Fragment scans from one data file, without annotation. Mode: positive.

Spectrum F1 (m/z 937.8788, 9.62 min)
341.3516 100
396.0004 19
433.2422 19
651.5762 53
937.8658 33

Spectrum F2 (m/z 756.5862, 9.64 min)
74.0141 23
146.9819 38
184.0746 28
203.9606 25
256.2260 26
380.7760 32
551.5434 44
645.5536 27
697.5096 100
756.5803 95

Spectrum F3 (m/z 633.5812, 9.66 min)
246.2805 42
538.0810 44
584.1448 43
633.5743 100

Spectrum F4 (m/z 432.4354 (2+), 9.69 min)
62.6823 3
72.0177 3
83.0853 4
89.3097 4
91.2928 5
186.3309 4
204.6938 4
268.2984 10
296.8109 4
310.2738 19
314.3263 10
341.3498 11
368.9561 4
423.4262 13
423.9249 6
424.4237 5
432.4344 100
510.0131 4
799.7036 5

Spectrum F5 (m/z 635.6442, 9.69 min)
108.0937 4
235.8433 4
252.2683 6
265.7652 4
332.9166 5
369.1519 5
422.3973 8
597.6540 5
635.6423 100

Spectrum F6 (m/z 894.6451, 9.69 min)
325.0752 26
377.3495 26
420.0281 31
617.5788 100
634.5767 81

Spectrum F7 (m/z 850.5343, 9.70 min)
63.0945 12
68.9910 16
184.0732 27
271.1146 17
361.2723 100
392.2926 27
565.1209 21
802.7374 21
832.6453 20

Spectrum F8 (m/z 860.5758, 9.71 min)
62.8885 4
64.9492 4
184.0727 100
213.1843 5
762.5931 14
835.1702 6

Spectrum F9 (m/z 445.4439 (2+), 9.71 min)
79.2111 14
89.9605 16
98.9146 14
99.0857 15
222.6552 19
268.2994 30
336.2906 23
341.3530 27
378.7078 19
445.4396 100
466.7482 19

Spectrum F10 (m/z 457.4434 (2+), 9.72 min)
81.0696 11
107.0850 7
113.1183 7
126.7058 8
268.2982 29
314.2935 29
314.3280 16
341.3144 13
341.3513 100
342.3533 16
360.2890 15
380.4351 10
388.3684 10
457.4428 57
573.5316 11
579.3333 9

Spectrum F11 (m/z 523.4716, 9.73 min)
56.0600 25
57.0704 25
61.9026 30
71.0857 27
76.9044 28
140.1584 34
239.2392 30
246.1580 32
280.3163 29
457.0595 33
523.4675 100

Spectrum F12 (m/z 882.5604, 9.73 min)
146.9817 30
150.8670 17
341.3323 18
414.9817 22
529.4141 19
601.5045 37
605.5823 32
622.6575 25
725.5071 52
756.9137 25
760.3781 28
784.5897 100

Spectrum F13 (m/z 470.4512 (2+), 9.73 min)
74.6903 15
109.1007 21
112.6145 16
158.0726 19
176.7962 18
216.3967 18
249.4731 17
268.2621 20
268.2979 26
312.8094 22
327.2993 27
341.3526 100
342.3535 29
349.4158 20
470.4476 69

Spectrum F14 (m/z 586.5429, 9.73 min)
50.0327 56
76.9556 62
243.8366 100
411.3467 76
433.7970 71
516.2754 83

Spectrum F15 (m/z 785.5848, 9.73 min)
146.9814 5
184.0728 100
602.5175 3
726.5117 3
785.5848 3

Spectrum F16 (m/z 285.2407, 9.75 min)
56.0597 18
68.0079 17
85.1007 19
86.9414 18
105.8732 17
109.1013 20
285.2430 100

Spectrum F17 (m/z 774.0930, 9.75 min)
146.9815 4
184.0727 100
185.0763 12

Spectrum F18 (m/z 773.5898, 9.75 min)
184.0727 100
185.0763 11

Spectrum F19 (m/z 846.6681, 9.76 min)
59.9369 6
184.0729 100
218.9714 8
393.1095 8
555.1087 8
788.6225 10

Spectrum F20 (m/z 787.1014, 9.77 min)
86.0959 5
146.9815 9
184.0728 100
185.0762 12
725.4914 3

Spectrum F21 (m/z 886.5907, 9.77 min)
184.0727 100
383.9716 3
403.2047 3
697.7687 3
788.6157 23

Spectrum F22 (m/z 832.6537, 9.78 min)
88.7132 4
91.2946 9
96.3525 5
131.3473 5
184.0729 100
546.3543 5
788.6155 31

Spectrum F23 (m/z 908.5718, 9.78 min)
76.0084 8
86.0961 11
87.8875 11
93.9288 10
146.9814 27
264.2198 10
378.7861 10
483.0209 14
627.5272 32
751.5239 54
810.5972 100

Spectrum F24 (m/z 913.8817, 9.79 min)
66.0465 12
341.3516 100
373.4440 19
627.5764 72
890.9392 23
913.8714 23

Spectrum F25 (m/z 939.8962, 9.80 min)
68.8983 28
92.9935 30
159.1620 30
336.7076 38
341.3501 100
350.8928 37
653.5928 55
884.1468 38

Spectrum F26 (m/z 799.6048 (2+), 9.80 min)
146.9813 8
184.0728 100
185.0765 4
627.5294 16
751.5227 25
752.5242 6
788.6130 29
789.6143 8
810.5951 56
811.5984 14

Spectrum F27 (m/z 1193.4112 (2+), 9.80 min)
184.0728 100
220.0714 8
308.6196 11
386.9424 10
449.4715 9
525.0413 12
627.5283 15
628.5385 11
684.9973 13
751.5229 16
788.6155 35
789.6227 35
810.5966 68
811.6047 45
1577.2202 14
1873.0111 14
2360.5300 16

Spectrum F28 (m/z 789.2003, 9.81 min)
184.0728 100
185.0763 13

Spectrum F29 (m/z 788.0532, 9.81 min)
184.0728 100

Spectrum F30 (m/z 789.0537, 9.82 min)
184.0728 100
185.0765 4

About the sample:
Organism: Homo sapiens
MS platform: Thermo Q Exactive Orbitrap
Preparation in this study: Monophasic extraction of cell plates with butanol-methanol 1:1; reversed-phase Acquity CSH C18 (100 x 2.1 mm, 1.7 um) on Q Exactive Orbitrap, positive mode.
Extract: butanol-methanol 1:1
Genotype: empty vector control
Material: prostate cancer cells
Strain: CWR22res
Run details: condition: CWR22res_EV
Title: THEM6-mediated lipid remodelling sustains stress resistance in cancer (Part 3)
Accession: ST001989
